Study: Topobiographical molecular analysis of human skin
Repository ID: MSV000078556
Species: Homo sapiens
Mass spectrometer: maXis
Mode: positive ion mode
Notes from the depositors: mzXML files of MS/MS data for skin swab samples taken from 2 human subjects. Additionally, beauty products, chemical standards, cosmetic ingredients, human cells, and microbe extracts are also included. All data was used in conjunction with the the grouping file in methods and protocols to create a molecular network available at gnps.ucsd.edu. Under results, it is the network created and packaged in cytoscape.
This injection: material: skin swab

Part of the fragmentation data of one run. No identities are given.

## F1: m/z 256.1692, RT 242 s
dominant [above 50% of base peak] at m/z 163.0761.
major [15-50%] at m/z 105.0340 164.0784.
minor [4-15%] at m/z 95.0894 106.0349 117.0906 211.1002 211.1637 238.1774 239.1274.
trace [below 4%] at m/z 103.0746 153.1278 160.1230 165.0152 165.1276 177.1603 201.1827 207.0669 233.0900.

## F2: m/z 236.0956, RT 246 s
dominant [above 50% of base peak] at m/z 163.0752.
major [15-50%] at m/z 105.0342 117.0904.
minor [4-15%] at m/z 123.0442.
trace [below 4%] at m/z 111.0470 131.0875 192.1373 221.1212 222.0623 228.0753.

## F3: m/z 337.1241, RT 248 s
dominant [above 50% of base peak] at m/z 335.2196.
major [15-50%] at m/z 140.9876 149.0942 249.1912 252.0207 277.9160 301.1661 312.0271 319.1864 328.2037 335.1791.

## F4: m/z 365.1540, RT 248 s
dominant [above 50% of base peak] at m/z 163.0723 168.0684 169.0932 177.0544 185.1074 187.0540 195.0643 197.1077 243.0995 247.1929 277.2238 349.1933 363.2183.

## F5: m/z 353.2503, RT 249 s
dominant [above 50% of base peak] at m/z 351.1736 351.2103.
major [15-50%] at m/z 149.0990 149.1379 158.1091 181.0957 185.0797 203.0554 209.1193 210.1163 215.0761 262.1155 285.2824 300.0424 316.9986 317.0871 319.1973 323.0698 350.1963.

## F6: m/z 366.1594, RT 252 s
dominant [above 50% of base peak] at m/z 105.0687 107.0836 120.0817 167.1572 215.1811 223.0859 233.1082 243.0951 252.0712 286.0304 319.1899 363.2119.

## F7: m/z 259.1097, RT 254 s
dominant [above 50% of base peak] at m/z 257.2470.
major [15-50%] at m/z 103.0749 125.0981 135.1153 137.1286 141.1292 141.9761 143.9964 149.0966 154.0752 155.0664 160.9869 164.0755 175.1179 191.1466 213.0979 217.9928 218.9773 237.2209 241.2186 249.0468.

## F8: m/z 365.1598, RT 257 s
dominant [above 50% of base peak] at m/z 119.0882 139.0457 165.0689 192.1155 209.1104 231.0698 243.0996 248.2193 263.1305 275.0763 285.9343 301.0662 325.1243 342.1841 345.1511 349.2743 350.1517 363.1782.

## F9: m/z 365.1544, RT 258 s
dominant [above 50% of base peak] at m/z 167.0724 209.1088 243.0970 249.9701 268.2408 268.2831 363.2017.
major [15-50%] at m/z 125.0604 158.0116 188.0778 206.1209 213.1038.

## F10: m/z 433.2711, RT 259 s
dominant [above 50% of base peak] at m/z 227.1263 245.1377 415.2315.
major [15-50%] at m/z 171.1008 397.2193 416.2353.
minor [4-15%] at m/z 97.0982 107.0829 125.0938 153.0873 165.0892 189.1135 190.1941 228.1305 246.1423 274.1077 331.1566 341.2688 352.0963 398.1793 398.2253 417.2346 431.2317.
trace [below 4%] at m/z 165.9717 167.0724 190.1091 209.1225 247.0898.

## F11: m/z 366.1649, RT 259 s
dominant [above 50% of base peak] at m/z 127.0761 159.0831 188.1296 244.1080 283.2076 288.1540 348.2531 364.1409.

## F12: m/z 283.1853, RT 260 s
dominant [above 50% of base peak] at m/z 107.0490.
minor [4-15%] at m/z 97.0948 101.0524 103.0770 108.0520 111.0806 117.0940 125.0960 128.1137 139.1124 159.1307 180.1231 189.1277 196.1766 205.0719 238.0884 243.2329 247.1744 249.0940 265.1564 268.9708 275.1719.

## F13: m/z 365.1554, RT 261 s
dominant [above 50% of base peak] at m/z 110.9780 159.1383 167.0724 175.0995 223.1364 237.0955 284.1385 305.1053 328.2145 345.2397 348.2643 363.2187.
major [15-50%] at m/z 188.9240 261.1154 313.1837 316.0648 347.1744.

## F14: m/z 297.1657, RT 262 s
dominant [above 50% of base peak] at m/z 107.0489.
major [15-50%] at m/z 108.0543 133.0639 257.2472 275.2613.
minor [4-15%] at m/z 107.0864 117.0876 122.1076 125.0960 133.9784 141.1269 144.0517 149.1306 163.1104 195.0809 215.1023 219.1215 221.1599 235.0671 239.2332 245.1279 255.1696 256.1945 257.1214 258.2544 277.1807 277.2092 279.1271.

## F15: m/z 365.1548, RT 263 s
dominant [above 50% of base peak] at m/z 349.1996 363.2064.
major [15-50%] at m/z 131.0716 149.1013 203.0637 248.1296 261.0477 261.1080 303.1323 311.1635 327.1813 335.0825 345.2097 349.1583 362.7024.

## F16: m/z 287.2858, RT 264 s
dominant [above 50% of base peak] at m/z 226.2159.
major [15-50%] at m/z 270.2420 285.2769.
minor [4-15%] at m/z 93.0645 104.9525 105.0034 105.0319 106.1064 111.0784 121.0997 131.0511 136.0597 143.1059 145.1219 156.1775 185.1283 215.1051 215.1780 223.1629 227.1245 227.2163 233.1930 253.1833 260.1190 265.0907 267.0697 268.1299 271.2468.

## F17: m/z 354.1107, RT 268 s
dominant [above 50% of base peak] at m/z 169.0886 184.9976 352.2213.
major [15-50%] at m/z 106.0308 128.0462 139.1125 141.0703 151.9358 167.0724 168.0830 175.0338 181.0757 193.1337 203.1150 209.0542 212.0313 235.1281 236.2972 248.9403 257.7467 268.1009 271.1107 278.9943 308.6788 311.1814 339.2138 351.2163.

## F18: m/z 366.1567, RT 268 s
dominant [above 50% of base peak] at m/z 133.1031 220.8791 261.1187 261.1829 267.1512 299.1340 321.2072 329.1770 333.1772 349.2483 363.2938.

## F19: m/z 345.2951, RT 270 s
dominant [above 50% of base peak] at m/z 226.2167.
major [15-50%] at m/z 105.0329 163.0737.
minor [4-15%] at m/z 106.0398 121.0597 143.0869 154.1246 159.9744 164.0794 177.1151 207.1411 227.2179 228.2274 233.1839 240.2312 267.1574 273.1906 275.1948 283.0836 293.2118 298.9825 299.2851 307.1784 309.2132 311.2253 321.0857 343.2438.

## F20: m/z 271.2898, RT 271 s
dominant [above 50% of base peak] at m/z 240.2321.
minor [4-15%] at m/z 127.1119 131.0853 165.0892 176.9710 230.2212 241.2351 243.1428 252.2352 254.2464 257.2807 269.1075 269.1369.
trace [below 4%] at m/z 95.0874 134.0658 158.9626 165.1581 183.0700 191.1741 206.0438 220.1763 225.1454 255.2598.

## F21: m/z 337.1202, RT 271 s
dominant [above 50% of base peak] at m/z 98.1062 139.0068 183.0647 201.1137 226.2176 249.0624 278.2640 319.3354 335.2153.

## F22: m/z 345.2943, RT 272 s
dominant [above 50% of base peak] at m/z 226.2162.
major [15-50%] at m/z 163.0751 227.2181.
minor [4-15%] at m/z 105.0332 164.0830 228.2237.
trace [below 4%] at m/z 106.0357 109.1035 119.0881 121.1013 125.0915 147.1126 153.0848 163.1118 169.0828 183.0970 195.1447 235.1328 235.2073 261.1121 276.9688 294.2242 302.9490 309.2448 311.2233 321.9664 325.1349 327.2138.

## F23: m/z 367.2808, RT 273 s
dominant [above 50% of base peak] at m/z 365.1361.
minor [4-15%] at m/z 105.0748 109.0656 171.1209 225.1186 319.1259 327.1024 333.2365 340.9750 347.2298 349.2051 357.1956.

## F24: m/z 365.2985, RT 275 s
dominant [above 50% of base peak] at m/z 126.0526 262.2119 307.2726.
major [15-50%] at m/z 221.1569 240.2333 259.0889 263.2170 277.0781 308.2773 363.2595 363.7902.
minor [4-15%] at m/z 147.1150 166.0076 224.0103 242.2292 245.0470 251.1061 275.1191 275.2000 297.1873 321.2890 346.2044 362.7014 362.7710.

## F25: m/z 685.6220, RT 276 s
dominant [above 50% of base peak] at m/z 240.2319 343.2949.
major [15-50%] at m/z 241.2366 344.2973.
minor [4-15%] at m/z 139.0233 288.8293 365.1359 365.2775 372.2304 421.7298 433.7692.
trace [below 4%] at m/z 109.1007 166.0819 178.1300 181.1010 183.1777 240.9622 278.9610 287.1592 327.1527 339.1016 343.3692 362.2674 363.2254 419.1615 463.2556 604.8580 626.8723.

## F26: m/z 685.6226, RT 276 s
dominant [above 50% of base peak] at m/z 240.2325 343.2946.
major [15-50%] at m/z 241.2371 344.2998.
minor [4-15%] at m/z 95.0855 124.0773 149.1354 155.0788 175.1100 177.1178 183.1750 232.1226 242.2292 279.1968 298.8520 343.3618 345.3060 365.2773 392.7194 424.8999 430.2525 495.8962 505.5143 506.6504 528.2305 654.9916 668.2107 683.5096.

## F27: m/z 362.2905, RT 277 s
dominant [above 50% of base peak] at m/z 163.0744.
major [15-50%] at m/z 105.0325 106.0357 164.0789 240.2333 342.2133 343.1515.
minor [4-15%] at m/z 139.1124 153.0258 181.1759 187.1464 191.0995 210.1854 232.0742 272.1132 307.2273 307.2743 325.2317 327.2211 345.1656 347.3150 348.2160 360.1523.

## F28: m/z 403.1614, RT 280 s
dominant [above 50% of base peak] at m/z 183.0281 373.0925.
major [15-50%] at m/z 105.0299 121.0334 141.0772 162.0708 168.0141 185.0336 192.1456 195.9982 197.0099 197.0517 207.1353 272.9500 297.0380 300.1282 314.0776 317.0514 321.2032 327.0362 327.0839 329.0634 330.0740 337.9418 366.1600 383.2307 388.1102 388.2130.

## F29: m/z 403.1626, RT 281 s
dominant [above 50% of base peak] at m/z 183.0271.
major [15-50%] at m/z 131.0875 164.0791 165.0559 175.0704 184.0307 185.0849 244.0581 244.0798 258.0592 262.1023 270.2419 276.9587 283.0634 284.0625 285.1679 288.9169 301.0677 312.1673 313.0694 313.2431 316.0609 327.0936 328.1002 343.0610 347.2629 359.0841 373.0950.

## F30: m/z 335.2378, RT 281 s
dominant [above 50% of base peak] at m/z 119.0884 125.0958 149.0565 150.0593 151.1451 208.1035 221.0236 280.2256 293.0476 294.1786 333.2180.
major [15-50%] at m/z 105.0329 317.2067 317.2943.

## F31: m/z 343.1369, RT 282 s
dominant [above 50% of base peak] at m/z 163.0752 240.2334.
major [15-50%] at m/z 105.0330 153.0178 226.2128 241.2371 285.0773 310.0793 327.0783 329.1010.
minor [4-15%] at m/z 109.0656 125.0258 125.0959 132.9241 155.0689 161.0626 165.0864 191.0669 221.1184 232.0135 239.0740 266.0603 267.1380 281.0873 284.0601 299.0930 313.0643 341.1659.

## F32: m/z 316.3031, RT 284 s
dominant [above 50% of base peak] at m/z 280.2642.
major [15-50%] at m/z 250.2509 281.2639 298.2757.
minor [4-15%] at m/z 94.0656 105.0320 108.0837 113.0632 121.0816 132.0820 136.1178 137.1310 141.0938 143.1097 149.0607 191.0340 198.1905 246.1125 261.1732 278.2454 287.1559.
trace [below 4%] at m/z 107.0724 119.0838 214.2165 231.8925 263.2372 264.2474 269.2218.

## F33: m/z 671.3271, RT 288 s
dominant [above 50% of base peak] at m/z 121.1012 131.0853 143.1011 155.0983 163.0798 183.1023 191.1054 195.0780 213.1240 331.1853 343.1039 353.1116 365.1337 387.1484 394.2455 411.1706 453.2032 458.1517 463.2768 495.2632 586.0109 608.0059 608.3050 633.4099 635.1223 635.5483 652.4142 668.3305.

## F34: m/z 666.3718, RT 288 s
dominant [above 50% of base peak] at m/z 649.3066.
major [15-50%] at m/z 111.0450 127.0731 155.0686 217.1069 650.3041.
minor [4-15%] at m/z 89.0298 101.0643 109.0635 143.0821 156.0736 159.1181 173.0809 175.0810 195.1003 200.1252 254.9453 323.1947 382.7172 437.2833 449.8109 542.5044 548.6574 578.5891 614.3069 632.7596 636.6013 651.3000.

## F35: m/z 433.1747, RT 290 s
dominant [above 50% of base peak] at m/z 241.0549 288.0619 289.0708 311.0570 328.0607 339.0549 345.0616 346.0614 373.0497 388.0825 403.0966 418.1281.
major [15-50%] at m/z 137.0286 149.0602 159.0430 165.0510 230.0887 247.1273 283.2177 314.0484 314.0838 327.0450 364.1128 375.1091 387.0677 393.1689 422.7513 431.2469.

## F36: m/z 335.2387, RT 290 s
dominant [above 50% of base peak] at m/z 105.0332 144.1114 149.0581 150.0668 167.1418 273.1014 279.2335 291.0807 333.1983.

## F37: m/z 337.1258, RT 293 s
dominant [above 50% of base peak] at m/z 121.0641 127.8865 135.0783 156.1116 183.1428 208.1296 242.1210 334.2971 335.1871 335.2186.

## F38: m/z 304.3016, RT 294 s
dominant [above 50% of base peak] at m/z 286.2763.
major [15-50%] at m/z 103.0750 111.8951 113.0594 129.0652 133.1030 192.1073 192.1540 201.1213 207.0954 209.1021 220.9352 238.2479 253.1423 256.2614 261.1314 261.1860 263.0755 268.2670 287.2784 289.2774 298.0551.

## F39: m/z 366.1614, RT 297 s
dominant [above 50% of base peak] at m/z 176.1139 183.1402 210.1048 219.0921 231.1333 281.9677 283.1675 294.8376 320.8830 349.2534 350.2596 351.2240.
major [15-50%] at m/z 348.2498.

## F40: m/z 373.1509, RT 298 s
dominant [above 50% of base peak] at m/z 108.0817 149.0602 159.0405 169.0751 174.0646 177.0915 184.0318 211.0210 222.0330 229.0524 245.0533 271.0629 272.2610 274.1308 290.8061 297.0728 300.0597 319.1936 327.0450 329.1121 332.2683 343.0838 355.2232 355.2521 358.1028 361.9157 371.1760 371.2131.

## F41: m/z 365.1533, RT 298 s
dominant [above 50% of base peak] at m/z 106.0647 348.2567 349.2573.
major [15-50%] at m/z 111.0115 135.1153 173.0954 184.0750 209.0715 210.1105 212.1703 217.1337 241.9664 244.1081 267.2617 269.8159 298.1548 344.6674 350.2634 363.2111.

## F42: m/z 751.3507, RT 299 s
dominant [above 50% of base peak] at m/z 437.1936.
major [15-50%] at m/z 438.1978.
minor [4-15%] at m/z 91.0559 119.0860 141.0915 155.9814 156.0931 195.0837 240.9653 249.0061 253.1579 314.1237 314.1766 315.1147 332.7576 365.1301 429.1111 463.9492 491.2762 530.2706 541.8982 553.3245.

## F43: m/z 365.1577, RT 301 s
dominant [above 50% of base peak] at m/z 348.2504.
major [15-50%] at m/z 95.0177 137.1381 147.0573 152.0119 214.7819 223.0950 224.1268 235.0978 243.0981 266.2325 319.9259 347.1857 349.2596 358.6554 363.1703.

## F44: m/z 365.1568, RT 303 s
dominant [above 50% of base peak] at m/z 109.1031 119.0601 139.1102 145.1013 149.0968 163.1105 235.9644 243.1153 249.1789 263.0404 275.1260 283.1711 324.8342 326.0501 331.2763 348.2496 349.2708.
major [15-50%] at m/z 151.0743.

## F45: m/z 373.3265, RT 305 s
dominant [above 50% of base peak] at m/z 254.2474.
major [15-50%] at m/z 255.2520.
minor [4-15%] at m/z 102.0542 107.9679 139.1078 149.0579 207.1070 211.1378 225.1516 243.0873 251.1505 327.2947 340.1745 341.1805 356.2084 360.1819 365.1076.

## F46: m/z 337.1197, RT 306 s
dominant [above 50% of base peak] at m/z 335.2173.
major [15-50%] at m/z 143.0014 197.1246 219.8669 268.8959.

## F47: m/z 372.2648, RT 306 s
dominant [above 50% of base peak] at m/z 356.2119.
major [15-50%] at m/z 254.2485 357.2146.
minor [4-15%] at m/z 235.1222 255.2505 328.1920 340.1818 341.1852 358.2195.
trace [below 4%] at m/z 134.0948 149.0588 178.0744 208.1120 220.1018 229.1488 236.1287 237.1435 251.1544 285.1459 310.7152 311.1519 312.1558 313.1695 326.1758 327.1862 329.1953 342.1973 360.1805.

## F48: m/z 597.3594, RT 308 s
dominant [above 50% of base peak] at m/z 193.0978 211.1367 227.1279 595.3417.
major [15-50%] at m/z 107.0849 127.0807 149.0530 161.0577 211.1118 249.1850 261.1203 295.1961 337.1030 346.1676 371.7935 395.2018 406.9673 416.2398 428.8312 438.1572 487.5466 537.2811 539.1620 539.2313 559.3392 565.3226 579.3314 594.3720.

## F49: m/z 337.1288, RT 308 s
dominant [above 50% of base peak] at m/z 99.0499 105.0667 114.9727 160.0827 197.1832 203.1065 214.0423 238.8714 258.2513 284.0213 296.1978 335.2245 335.2675.

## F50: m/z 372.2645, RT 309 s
dominant [above 50% of base peak] at m/z 356.2119.
major [15-50%] at m/z 328.1936 340.1820 357.2139.
minor [4-15%] at m/z 120.0796 208.1111 251.1538 252.1515 254.2480 255.2548 268.1134 269.1175 287.1469 313.1715 326.1624 327.2643 329.1938 331.3737 341.1863 342.1963 355.6660 358.2183 370.2870.
trace [below 4%] at m/z 151.1012 228.1025 235.1259 265.1434 311.1617.

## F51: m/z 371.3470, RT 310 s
dominant [above 50% of base peak] at m/z 268.2635.
major [15-50%] at m/z 356.2125.
minor [4-15%] at m/z 269.2659 340.1744.
trace [below 4%] at m/z 145.1035 147.1150 148.0110 184.1072 201.0996 205.0803 208.1167 238.0852 239.0813 241.1054 245.1154 251.1502 251.9322 252.1500 254.2431 263.2303 270.2652 288.1539 312.1570 327.1779 328.1965 341.1806 357.2165 358.2167.
